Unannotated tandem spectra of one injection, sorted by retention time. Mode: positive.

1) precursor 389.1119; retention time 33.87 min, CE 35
297.0222;100  371.1563;19  149.1974;9  166.8417;8  223.1384;8  325.0283;7  281.1633;4  348.0234;4  343.0801;4  353.2090;3  326.0390;3  372.4577;2  133.1786;2  195.0566;1  383.1285;1  342.2707;1  344.0425;1

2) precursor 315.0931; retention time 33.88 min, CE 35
297.0356;100  273.9926;24  223.2110;9  269.3264;7  270.3284;6  306.1791;5  251.2466;4  161.1725;3  279.1490;3  185.0597;2  281.9707;2  282.9984;2  309.2092;2  124.1066;2  253.9093;2  253.2591;2  259.2161;2  285.3263;2  233.9062;2  287.2914;1  291.9673;1  108.8427;1  237.1860;1  113.0690;1

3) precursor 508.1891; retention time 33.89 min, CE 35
444.9535;100  462.4877;76  371.0764;53  297.1332;41  223.1124;18  444.3305;11  281.2370;7  461.3609;5  427.2710;5  467.4255;5  466.4571;5  490.1634;4  472.0847;3  381.0444;2  490.7768;2  378.2875;2  207.1227;2  355.2326;2  477.8796;2  448.3177;1  198.0537;1  408.2140;1  441.8293;1  463.5012;1  214.9627;1  429.0960;1  503.9519;1  320.7230;1  364.8176;1

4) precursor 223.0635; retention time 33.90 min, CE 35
207.0911;100  208.1351;18  209.0779;9  182.9677;5  210.1487;2

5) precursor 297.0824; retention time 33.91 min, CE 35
281.1130;100  279.3003;2

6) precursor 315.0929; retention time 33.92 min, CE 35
296.9971;100  273.8951;28  223.0462;13  299.0308;13  270.2126;9  287.1107;8  272.8972;5  279.2859;5  248.1519;5  269.2979;4  305.8674;4  255.2516;3  227.1610;3  297.9373;3  243.8765;3  240.1636;2  261.0259;2  182.9149;2  309.9029;2  146.8381;1  265.0476;1  203.1279;1  214.9542;1  173.0537;1  243.2726;1

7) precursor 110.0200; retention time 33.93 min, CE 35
68.9668;100  108.0642;85  102.1182;21

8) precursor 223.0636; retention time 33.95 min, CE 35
207.1317;100  208.0757;18  209.0706;9  182.9478;5  210.1394;2

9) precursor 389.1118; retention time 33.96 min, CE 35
297.0881;100  370.9204;19  149.1753;15  324.9393;10  166.9250;8  326.0425;8  223.2086;6  281.2527;5  347.6988;4  343.3928;3  344.3041;3  352.9976;3  342.6790;2  133.0620;2  379.7697;2  207.2326;1  298.9656;1  371.8775;1  337.3614;1  151.1584;1

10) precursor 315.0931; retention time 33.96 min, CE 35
297.1221;100  273.8901;35  255.2080;7  223.0850;7  287.2292;6  279.2569;6  269.1410;5  270.0941;4  261.1735;4  294.9236;3  272.8888;3  298.2303;3  291.6968;3  165.2065;3  305.8057;3  299.0469;2  258.8804;2  227.2313;2  304.6689;2  254.2038;2  271.3110;1  300.0505;1  244.2710;1

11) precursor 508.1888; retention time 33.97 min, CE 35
444.9051;100  462.7592;94  371.0229;83  296.9676;39  223.0902;31  461.7664;23  489.6519;14  466.8771;14  149.1747;10  166.8775;8  281.0641;6  207.1283;4  475.9542;4  490.4752;3  355.0679;3  396.2037;3  408.9314;2  491.2125;2  433.9168;2  460.2375;2  471.1996;2  386.6777;2  447.7096;2  368.0884;2  172.1731;1  469.2897;1  383.2850;1  428.1656;1  244.9555;1  436.2561;1  382.0877;1  344.1244;1  481.2393;1  391.0451;1  380.2227;1

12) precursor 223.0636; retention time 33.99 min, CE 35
207.0688;100  208.0851;19  209.0130;9  183.0019;5  210.1063;2

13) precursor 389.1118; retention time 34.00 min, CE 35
296.9759;100  371.0588;17  149.1479;13  325.1559;9  166.8505;9  326.2205;6  223.1354;6  281.2240;5  343.3483;4  370.4106;4  133.0743;3  353.1730;3  347.8860;2  344.3727;1  308.2128;1  151.1443;1  372.0063;1

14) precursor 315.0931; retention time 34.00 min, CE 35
297.1411;100  273.9293;26  268.9577;14  223.2525;12  298.2917;8  299.0607;6  99.1387;6  279.1374;6  273.2149;3  160.2016;3  291.7505;3  175.0284;2  227.2859;2  248.9409;2  171.1251;2  239.2707;2  283.2301;2  243.9908;1  187.9579;1  257.1804;1  276.9915;1

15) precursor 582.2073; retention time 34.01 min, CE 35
371.0269;100  355.0727;13  223.1280;4  281.1722;2  444.9885;2  207.1623;2  519.5121;1  557.4670;1

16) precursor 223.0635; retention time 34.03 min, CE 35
207.0552;100  208.0786;19  209.0669;11  182.9609;5  210.0187;2

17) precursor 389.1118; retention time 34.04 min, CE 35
296.9690;100  371.0032;24  325.0519;15  149.1967;9  326.2449;8  167.0297;7  223.1724;5  281.0876;4  133.0944;3  342.9434;3  353.0310;3  348.0078;2  306.0174;2  347.4055;1  254.7834;1

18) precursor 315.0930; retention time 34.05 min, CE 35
297.0294;100  273.8513;26  223.1673;10  300.1286;9  269.1387;8  298.0226;8  286.9539;6  210.9397;4  270.1491;4  309.2462;3  303.3271;3  307.3659;3  208.0150;3  255.2902;2  251.2263;2  123.1608;2  169.1477;2  292.2548;2  229.2794;2  138.8423;2  197.0614;2  202.9259;2  175.2029;1  279.2606;1  189.1488;1  217.2616;1  243.3030;1  265.2093;1

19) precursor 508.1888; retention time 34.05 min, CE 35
444.9810;100  370.9965;69  462.7694;59  297.0765;46  462.1022;36  223.0618;23  466.9492;11  355.1418;7  166.9223;7  427.1357;6  149.0374;6  281.1054;5  489.8592;5  240.8199;4  476.0114;3  334.3890;3  461.1153;3  488.9137;2  442.2146;2  215.2278;2  425.9441;2  472.3823;2  492.2386;2  308.8511;2  200.1979;2  396.1784;2  488.1725;1  362.9935;1  263.2568;1  490.6650;1  319.0682;1  298.7885;1  356.6865;1  479.5323;1  406.8891;1

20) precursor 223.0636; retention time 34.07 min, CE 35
207.1216;100  208.1388;19  209.0394;8  183.0715;5  210.0210;2

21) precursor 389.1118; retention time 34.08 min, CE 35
296.9777;100  371.1021;20  325.0768;15  326.0956;7  149.1264;7  223.1157;5  342.8759;4  347.8413;4  281.1158;4  166.9616;4  307.8028;2  225.1859;1

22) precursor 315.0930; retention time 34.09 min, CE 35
297.2174;100  273.9957;25  223.0562;9  255.2603;7  259.3104;6  270.2916;6  273.3098;6  279.2331;5  271.1651;5  257.1904;5  285.2645;4  283.2701;4  287.1562;3  157.1671;3  291.8635;2  190.2370;2  237.7384;2  209.0918;2  197.0835;2  300.0688;2  187.1665;2  177.0688;2  298.7372;2  233.1440;1  127.1629;1

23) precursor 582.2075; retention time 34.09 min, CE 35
370.9454;100  355.1816;17  518.7927;11  223.1963;3  535.9863;3  207.0546;2  444.9570;2  540.8911;2  565.4341;1  341.9874;1  545.9266;1  538.3203;1  296.7444;1

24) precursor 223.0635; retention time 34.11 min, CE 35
207.0686;100  208.1057;20  209.0373;10  183.0337;5  210.0469;2

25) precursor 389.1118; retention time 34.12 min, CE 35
296.9821;100  370.9722;21  149.1855;12  325.1133;7  223.2403;7  166.9665;6  326.0677;5  343.0389;3  280.9983;3  307.1946;2  132.9601;2  352.7722;1  179.1871;1  373.4346;1  336.2107;1  177.1098;1

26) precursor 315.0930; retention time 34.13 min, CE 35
297.2658;100  273.9921;36  223.1200;18  269.1783;13  273.3282;10  270.2002;9  287.1659;9  286.1406;8  298.0284;7  257.1306;7  283.2803;6  271.0480;5  298.8942;5  165.1380;5  209.1473;5  195.1877;5  235.0145;4  254.9039;4  294.8411;4  176.9964;3  245.1289;3  201.1675;2  305.7961;2  144.9322;2  185.1456;2  291.2448;2  267.1699;1  179.1885;1  192.9715;1  217.0220;1  155.1775;1

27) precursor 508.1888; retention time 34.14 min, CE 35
444.8868;100  370.9096;54  297.0016;30  223.1285;21  149.1954;8  466.7220;7  490.9751;7  281.1642;6  427.0132;5  207.2332;5  490.0387;4  167.1163;3  395.7527;2  489.0773;2  499.2873;2  491.9502;2  213.0830;2  283.8972;2  389.0799;2  405.0608;1  394.7927;1  464.0611;1  407.1611;1  488.0102;1  480.6709;1

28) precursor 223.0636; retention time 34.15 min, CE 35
207.0512;100  208.0835;20  209.0671;9  183.0765;5  210.0183;2

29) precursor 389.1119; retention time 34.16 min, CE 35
297.0862;100  371.0897;18  149.0701;17  325.0793;13  166.9424;8  342.9688;6  326.1043;6  223.1548;6  370.4280;3  307.0547;3  347.7798;3  265.2724;2  352.6747;2  344.3502;2  133.1630;2  372.1605;2  353.3731;1  328.0912;1

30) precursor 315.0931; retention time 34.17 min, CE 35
297.0164;100  274.0301;22  269.0714;17  223.0487;11  296.1422;6  270.2834;6  278.9522;6  295.1952;5  306.6792;5  252.2406;4  259.1146;4  109.0384;4  282.9922;4  181.0287;3  291.9988;3  297.9277;3  303.1311;3  97.0226;2  239.2126;2  287.0911;2  298.9330;2  301.0787;2  210.0939;2  106.0694;2  201.1968;1  288.0904;1

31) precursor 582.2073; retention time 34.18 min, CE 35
370.9935;100  518.8669;16  355.1903;15  223.0491;9  535.8793;3  540.4937;2  207.2659;2  296.8961;2  559.8858;2  327.0085;1  280.9507;1  454.3115;1  564.8254;1

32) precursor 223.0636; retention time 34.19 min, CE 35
207.1075;100  208.1721;16  209.0608;7  183.0067;4  210.1045;2

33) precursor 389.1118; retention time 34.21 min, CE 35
296.9266;100  371.1955;20  325.0520;14  166.9974;11  149.0473;11  326.0836;8  223.1823;5  370.4431;4  344.1368;4  281.1627;3  133.0430;3  353.1239;3  343.0914;2  347.9785;2  267.0351;1  372.3805;1  264.9262;1  313.2767;1  286.8367;1  307.3169;1

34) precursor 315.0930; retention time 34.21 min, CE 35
297.1408;100  274.0437;21  269.2906;21  223.1061;13  251.1982;9  255.1663;8  298.8659;5  185.2390;4  286.9810;4  177.0378;4  227.2168;3  250.1934;3  245.1039;3  152.1552;2  270.1240;2  163.1032;2  147.0609;2  291.7832;2  297.9092;1  221.2104;1  145.0636;1  236.9691;1  135.0722;1  266.2261;1  183.1065;1  294.3489;1

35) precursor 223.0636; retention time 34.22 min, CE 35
208.1032;100  182.9985;25  210.0420;10  200.8910;2

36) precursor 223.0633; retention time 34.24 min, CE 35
207.0709;100  208.0862;20  209.0746;10  183.0878;5  210.0501;2

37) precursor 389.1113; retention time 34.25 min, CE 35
296.9812;100  371.1498;19  325.1586;14  149.1387;11  166.8518;8  281.2423;6  326.0688;6  223.0176;5  344.1611;3  370.3341;2  133.1173;2  374.8083;2  342.7591;2  343.3761;2  313.1648;1  285.1577;1  252.0456;1  372.4453;1  380.8435;1

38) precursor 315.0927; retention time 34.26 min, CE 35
296.9951;100  273.8712;23  270.2973;9  223.0384;8  269.0882;6  299.9527;6  272.9232;4  306.1577;4  157.1176;4  311.8023;3  294.1707;3  295.0869;3  283.0879;3  260.9322;3  235.0008;2  298.0716;2  212.1608;2  255.1565;2  231.1123;2  191.1446;2  274.8787;2  127.1358;1  251.1710;1  286.1412;1  279.0448;1

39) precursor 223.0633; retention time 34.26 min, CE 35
208.1269;100  182.9417;20  207.2468;9  210.0506;9  200.9480;1

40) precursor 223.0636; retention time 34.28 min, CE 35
207.0948;100  208.1624;19  209.0509;9  182.9576;4  210.0898;2

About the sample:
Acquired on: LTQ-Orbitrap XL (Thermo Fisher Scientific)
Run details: blank injection
Data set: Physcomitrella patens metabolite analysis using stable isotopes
